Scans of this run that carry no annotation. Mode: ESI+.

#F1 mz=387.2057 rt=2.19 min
# over 50%
339.181, 387.205
# 10 to 50%
357.194
# up to 10%
105.040, 340.189, 355.168, 358.198, 359.184, 371.209, 385.187

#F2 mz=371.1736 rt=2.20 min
# over 50%
296.124
# 10 to 50%
198.081, 297.128, 371.172
# up to 10%
146.044, 230.072, 355.177

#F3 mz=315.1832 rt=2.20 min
# over 50%
105.038, 107.055, 119.057, 121.072, 131.058, 133.073, 143.059, 145.075, 147.090, 155.060, 157.076, 159.092, 163.088, 169.078, 171.093, 183.095, 195.095, 197.112, 209.113
# 10 to 50%
93.037, 185.110, 201.105

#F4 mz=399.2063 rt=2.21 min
# over 50%
399.206
# 10 to 50%
339.181
# up to 10%
97.038, 115.930, 131.055, 135.053, 143.057, 157.077, 168.071, 173.110, 195.098, 327.225, 331.947, 340.185, 341.162, 341.192, 355.176, 357.194, 358.203, 367.142, 368.144, 369.150

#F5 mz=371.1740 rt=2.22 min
# over 50%
296.125
# 10 to 50%
198.080, 297.130, 371.173
# up to 10%
146.045, 355.177

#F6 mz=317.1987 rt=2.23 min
# over 50%
105.038, 107.055, 119.056, 131.058, 133.074, 143.059, 145.075, 147.091, 157.076, 159.091, 163.088, 169.077, 171.093, 173.109, 183.095, 197.112, 201.107, 209.111
# 10 to 50%
93.036, 121.072, 161.071, 187.091

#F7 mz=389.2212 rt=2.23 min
# over 50%
339.181, 389.222
# 10 to 50%
340.185, 357.191, 387.203
# up to 10%
119.055, 121.072, 143.058, 149.068, 157.076, 163.054, 185.075, 215.148, 247.045, 327.192, 341.170, 343.182, 355.172, 358.197, 359.184, 371.176, 371.214

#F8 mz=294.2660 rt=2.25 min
# over 50%
294.266
# 10 to 50%
119.057, 133.074, 161.108
# up to 10%
81.035, 85.030, 91.021, 93.036, 95.053, 105.039, 106.041, 107.053, 109.070, 113.067, 121.073, 123.085, 147.091, 159.090, 162.112, 173.108, 175.124, 217.178

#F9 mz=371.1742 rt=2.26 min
# over 50%
296.123, 371.174
# 10 to 50%
169.077, 185.073, 198.081, 203.086, 297.127, 297.976, 353.162, 355.176
# up to 10%
107.053, 121.073, 149.069, 193.081, 197.109, 209.111, 213.142, 229.147, 247.915, 271.918, 313.168, 357.190

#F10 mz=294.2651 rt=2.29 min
# over 50%
294.265
# 10 to 50%
85.031, 105.040, 123.088, 161.109
# up to 10%
81.033, 93.040, 95.052, 107.056, 109.036, 109.069, 113.067, 119.057, 121.072, 133.073, 134.075, 135.086, 145.075, 147.090, 175.126, 217.176, 292.179

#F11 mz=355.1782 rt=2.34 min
# over 50%
355.176
# 10 to 50%
339.181
# up to 10%
107.056, 110.077, 119.056, 135.089, 145.072, 147.054, 147.091, 157.073, 161.109, 167.075, 169.078, 183.062, 183.096, 189.078, 197.111, 200.094, 263.081, 337.165, 353.159, 353.200

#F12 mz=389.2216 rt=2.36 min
# over 50%
339.182, 389.222
# 10 to 50%
340.186, 357.194
# up to 10%
177.069, 341.194, 358.197, 359.200, 387.169, 387.207

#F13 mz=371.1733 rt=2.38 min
# over 50%
371.174
# 10 to 50%
355.178
# up to 10%
100.940, 107.055, 109.071, 120.950, 133.075, 145.073, 147.055, 148.987, 161.074, 171.095, 185.107, 226.115, 267.157, 273.093, 313.159, 337.166, 351.958, 353.162, 369.156, 369.194

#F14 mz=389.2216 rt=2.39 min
# over 50%
339.181, 389.221
# 10 to 50%
357.193, 387.206
# up to 10%
199.130, 321.162, 340.186, 341.191, 358.196, 371.181

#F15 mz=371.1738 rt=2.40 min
# over 50%
371.174
# 10 to 50%
353.161
# up to 10%
100.938, 105.038, 118.950, 120.947, 145.073, 159.092, 183.094, 197.074, 199.087, 213.109, 247.916, 273.095, 287.114, 319.985, 325.162, 337.171, 353.948, 355.179, 369.156, 369.225

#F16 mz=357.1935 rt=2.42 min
# over 50%
339.182, 357.192
# 10 to 50%
105.038, 145.075, 169.075, 197.111, 340.182, 341.195, 355.178, 355.214
# up to 10%
91.020, 107.055, 131.059, 133.071, 143.060, 157.078, 159.093, 179.071, 181.078, 197.074, 206.088, 253.179

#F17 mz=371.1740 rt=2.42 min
# over 50%
371.175
# 10 to 50%
337.162, 353.163, 355.175, 369.159, 369.191
# up to 10%
93.038, 100.939, 119.057, 121.072, 131.060, 135.054, 147.054, 150.981, 172.065, 181.079, 189.061, 199.130, 215.084, 267.154, 297.975, 369.312

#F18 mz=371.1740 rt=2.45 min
# over 50%
371.174
# 10 to 50%
100.937, 107.019, 119.055, 131.058, 133.075, 135.094, 145.074, 159.095, 181.079, 185.079, 212.139, 215.086, 251.168, 255.122, 295.167, 313.160, 313.927, 355.178, 369.158, 369.195
# up to 10%
327.174

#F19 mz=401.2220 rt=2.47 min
# over 50%
401.221
# 10 to 50%
341.198
# up to 10%
115.929, 143.060, 159.054, 339.183, 342.200, 383.168, 399.204

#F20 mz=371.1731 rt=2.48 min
# over 50%
371.174
# 10 to 50%
100.941, 119.057, 145.075, 195.095, 205.060, 255.116, 256.125, 257.132, 353.162, 354.172, 355.177, 369.160, 369.195, 369.322
# up to 10%
169.077, 171.093, 185.072, 217.101, 219.084, 323.149, 324.152

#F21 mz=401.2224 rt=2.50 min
# over 50%
401.222
# 10 to 50%
341.198
# up to 10%
115.931, 339.142, 342.203, 399.172, 399.204

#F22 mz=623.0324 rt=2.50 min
# over 50%
540.003, 623.031
# 10 to 50%
393.962, 413.969, 415.965, 455.981, 475.989, 477.984, 558.014
# up to 10%
289.931, 291.924, 331.944, 333.936, 351.950, 457.979, 541.007

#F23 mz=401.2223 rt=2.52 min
# over 50%
401.222
# 10 to 50%
341.197
# up to 10%
107.055, 115.930, 339.144, 339.184, 342.203, 399.172, 399.206

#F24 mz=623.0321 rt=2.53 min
# over 50%
540.004, 623.032
# 10 to 50%
331.943, 393.962, 413.970, 415.966, 455.982, 475.990, 477.984, 541.007, 558.014
# up to 10%
289.930, 351.950, 395.961, 457.978

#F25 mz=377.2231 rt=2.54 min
# over 50%
105.039, 107.055, 119.056, 131.058, 133.073, 143.059, 145.075, 147.091, 155.060, 157.077, 159.093, 169.078, 171.094, 183.094, 185.111, 197.112, 211.128, 253.178, 299.188
# 10 to 50%
173.109, 199.127, 213.144

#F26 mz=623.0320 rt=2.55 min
# over 50%
540.004, 623.032
# 10 to 50%
393.962, 415.965, 455.981, 475.990, 477.985, 558.015
# up to 10%
289.929, 331.943, 351.950, 413.968, 457.976, 478.983, 541.006

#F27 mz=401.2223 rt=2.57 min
# over 50%
399.206, 401.222
# 10 to 50%
339.180, 341.198
# up to 10%
115.929, 340.184, 342.199, 383.173

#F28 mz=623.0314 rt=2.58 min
# over 50%
540.003, 623.032
# 10 to 50%
393.962, 413.969, 415.966, 455.982, 475.990, 477.986, 558.015
# up to 10%
269.921, 289.930, 331.943, 351.950, 353.945, 457.979, 478.983, 541.007

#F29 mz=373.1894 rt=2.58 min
# over 50%
373.189
# 10 to 50%
355.176, 371.173
# up to 10%
131.058, 133.075, 135.091, 143.058, 145.075, 155.058, 157.074, 165.046, 175.055, 183.093, 197.113, 205.063, 209.111, 297.133, 315.148, 339.180, 356.177, 357.159, 357.189

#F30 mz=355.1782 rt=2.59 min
# over 50%
355.178
# 10 to 50%
339.181
# up to 10%
81.035, 105.038, 109.070, 121.070, 133.074, 145.075, 147.090, 157.077, 159.091, 165.028, 169.075, 173.109, 185.106, 206.912, 215.118, 321.188, 337.164, 338.167, 353.159, 353.199

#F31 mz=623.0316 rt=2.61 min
# over 50%
540.003, 623.031
# 10 to 50%
393.963, 413.970, 455.982, 475.988, 477.985, 558.015
# up to 10%
289.929, 331.942, 351.950, 415.965, 457.978, 541.006

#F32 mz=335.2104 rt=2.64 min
# over 50%
93.037, 105.039, 107.055, 119.056, 131.058, 133.074, 145.075, 147.092, 157.076, 159.091, 163.088, 169.078, 171.093, 173.109, 185.110, 213.143, 271.189
# 10 to 50%
121.072, 143.059, 149.070, 175.089, 281.175

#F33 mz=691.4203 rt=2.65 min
# over 50%
357.194
# 10 to 50%
355.178, 355.216, 358.197, 359.210, 371.172
# up to 10%
339.182, 356.183, 356.213, 360.213, 373.191

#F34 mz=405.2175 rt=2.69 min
# over 50%
373.189
# 10 to 50%
219.080, 329.198, 345.157, 355.179, 357.193, 358.196, 371.211, 374.192, 403.200, 405.217
# up to 10%
177.066, 220.085, 287.189, 303.144, 313.198, 331.174, 339.182, 341.167, 346.160, 387.200, 388.210

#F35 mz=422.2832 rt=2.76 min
# over 50%
194.172, 394.283
# 10 to 50%
105.038, 109.070, 119.058, 121.036, 139.053, 145.039, 157.077, 171.059, 199.091, 202.028, 227.123, 251.094, 341.169, 355.176, 357.153, 357.189, 359.102, 359.138, 419.237, 420.192

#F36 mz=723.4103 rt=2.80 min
# over 50%
373.189
# 10 to 50%
355.178, 371.174, 374.192
# up to 10%
313.129, 339.182, 356.183, 375.199

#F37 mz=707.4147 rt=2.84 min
# over 50%
357.194, 373.189
# 10 to 50%
355.178, 358.197, 374.193
# up to 10%
356.181, 359.206

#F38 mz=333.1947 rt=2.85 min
# over 50%
149.070
# 10 to 50%
93.037, 105.038, 107.055, 109.034, 119.056, 123.051, 131.058, 133.074, 135.053, 143.059, 145.075, 147.055, 147.091, 157.076, 159.056, 159.093, 161.072, 169.077, 171.093, 183.095, 187.090

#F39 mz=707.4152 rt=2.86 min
# over 50%
373.189
# 10 to 50%
355.178, 357.194, 374.193
# up to 10%
356.182, 358.198

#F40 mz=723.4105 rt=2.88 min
# over 50%
373.189
# 10 to 50%
355.178, 357.193, 374.194, 387.171, 387.204, 389.220
# up to 10%
358.200, 371.175, 375.196, 388.175, 388.211, 390.226

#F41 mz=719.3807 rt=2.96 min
# over 50%
371.175, 371.209
# 10 to 50%
296.125, 372.179, 372.214, 373.189, 387.206
# up to 10%
313.129, 339.145, 353.162, 354.169, 355.176, 369.159, 374.192, 388.210, 399.205

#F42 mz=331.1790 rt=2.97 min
# over 50%
93.036, 105.040, 107.055, 119.056, 131.057, 133.074, 135.054, 143.060, 145.074, 147.055, 147.091, 149.071, 157.077, 159.091, 161.072, 171.094, 173.072, 195.096, 197.112, 199.091
# 10 to 50%
181.081, 183.095

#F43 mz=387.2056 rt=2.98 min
# over 50%
387.206
# 10 to 50%
385.190
# up to 10%
131.056, 145.072, 147.052, 157.075, 161.031, 161.070, 183.094, 202.071, 217.072, 233.102, 243.045, 327.109, 327.150, 339.181, 341.132, 357.158, 357.191, 367.177, 369.194, 370.193

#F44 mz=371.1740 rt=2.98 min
# over 50%
371.174
# up to 10%
133.073, 147.052, 161.037, 163.053, 167.060, 169.078, 173.106, 197.112, 219.079, 259.110, 267.156, 285.137, 313.132, 327.147, 339.145, 339.182, 340.191, 353.163, 355.176, 369.159, 369.197

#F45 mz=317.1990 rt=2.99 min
# over 50%
105.038, 119.057, 131.057, 133.074, 143.059, 145.075, 147.091, 157.076, 159.092, 169.078, 171.093, 173.110, 197.111
# 10 to 50%
91.021, 93.037, 107.054, 147.055, 155.060, 161.071, 183.095, 187.091, 201.106

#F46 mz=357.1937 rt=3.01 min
# over 50%
339.182, 357.193
# 10 to 50%
183.094, 340.185, 355.180
# up to 10%
93.036, 105.039, 107.055, 119.057, 133.074, 143.062, 145.075, 147.054, 155.061, 159.096, 169.076, 181.079, 195.097, 197.110, 223.128, 225.112, 341.198

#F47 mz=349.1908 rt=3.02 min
# over 50%
105.039, 119.057, 131.058, 133.074, 145.075, 147.091, 149.071, 159.055, 159.091, 161.072
# 10 to 50%
91.021, 93.037, 107.055, 135.053, 143.059, 147.055, 157.076, 171.094, 173.073, 181.079, 187.090, 209.113

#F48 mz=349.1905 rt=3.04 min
# over 50%
105.038, 131.058, 133.074, 157.076, 159.056
# 10 to 50%
91.020, 107.055, 109.034, 119.056, 135.053, 143.059, 145.075, 147.053, 147.090, 149.070, 159.092, 161.071, 169.077, 171.093, 181.078, 187.090, 209.113

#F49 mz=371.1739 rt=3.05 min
# over 50%
369.156, 371.173
# 10 to 50%
355.178
# up to 10%
119.055, 121.072, 131.058, 133.072, 135.052, 157.075, 159.054, 159.089, 171.098, 173.074, 189.069, 193.067, 313.129, 327.152, 334.165, 341.168, 352.180, 353.164, 356.185

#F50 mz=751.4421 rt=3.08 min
# over 50%
417.217
# 10 to 50%
357.194, 418.221
# up to 10%
339.181, 358.197, 359.206, 387.205, 399.206, 413.186, 414.189, 415.200, 419.226

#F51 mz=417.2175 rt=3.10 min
# over 50%
339.183, 417.218
# 10 to 50%
321.171, 340.187, 354.167, 355.175, 357.193, 381.194, 399.204, 415.202
# up to 10%
145.075, 159.092, 169.078, 299.190, 322.171, 337.165, 358.192, 359.134, 373.161, 382.196, 400.208, 414.190

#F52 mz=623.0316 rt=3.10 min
# over 50%
540.003, 623.032
# 10 to 50%
393.962, 413.969, 455.982, 475.988, 477.985, 558.015
# up to 10%
269.922, 289.930, 290.913, 331.942, 351.950, 415.965, 457.976, 541.004

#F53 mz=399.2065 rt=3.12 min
# over 50%
399.206
# 10 to 50%
339.182, 397.190
# up to 10%
93.036, 105.040, 115.930, 119.056, 121.073, 131.058, 133.942, 143.059, 145.077, 157.073, 159.092, 169.075, 197.108, 299.147, 339.146, 340.186, 341.193, 357.193, 358.193

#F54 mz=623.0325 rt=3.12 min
# over 50%
540.004, 623.031
# 10 to 50%
393.963, 413.969, 415.965, 455.982, 475.989, 477.985, 558.015
# up to 10%
289.929, 331.942, 351.950, 457.979, 541.007

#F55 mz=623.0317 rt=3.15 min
# over 50%
540.003, 623.032
# 10 to 50%
393.962, 413.969, 455.982, 475.989, 477.985, 558.015
# up to 10%
289.930, 290.914, 331.942, 351.952, 353.947, 373.957, 415.966, 457.978, 478.983, 541.006

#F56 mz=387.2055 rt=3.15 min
# over 50%
385.190, 387.205
# 10 to 50%
367.178, 369.192
# up to 10%
105.038, 119.056, 133.072, 171.093, 181.077, 185.110, 341.164, 368.181, 370.194, 371.176

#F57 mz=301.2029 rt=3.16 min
# over 50%
105.038, 107.054, 119.056, 133.074, 143.059, 145.074, 147.091, 157.076, 159.091, 163.090, 171.093
# 10 to 50%
93.037, 109.070, 121.073, 131.057, 155.059, 161.072, 161.108, 169.078, 185.110, 197.112, 301.203

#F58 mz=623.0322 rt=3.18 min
# over 50%
540.003, 623.032
# 10 to 50%
393.963, 413.969, 415.964, 455.983, 475.990, 477.985, 558.016
# up to 10%
269.921, 289.928, 331.942, 351.950, 353.947, 373.955, 457.979, 541.007

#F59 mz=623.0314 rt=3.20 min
# over 50%
540.003, 623.032
# 10 to 50%
393.962, 415.966, 455.983, 475.989, 477.985, 558.015
# up to 10%
289.930, 331.942, 351.949, 413.970, 457.978, 541.007

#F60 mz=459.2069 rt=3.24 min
# over 50%
277.140
# 10 to 50%
111.061, 165.030, 276.131, 278.142
# up to 10%
262.115, 457.323, 459.208

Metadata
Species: Sarcophyton glaucum
MS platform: maXis
Material: soft coral crude extract
Latitude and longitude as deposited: 7.27 N, 134.53 E
Strain: S. glaucum clade F
Method: C18 reverse phase, ESI positive, maXis
Setting: Short Drop-Off
Extract: dichloromethane-methanol (1:1)
Study: Sarcophyton coral samples from Palau
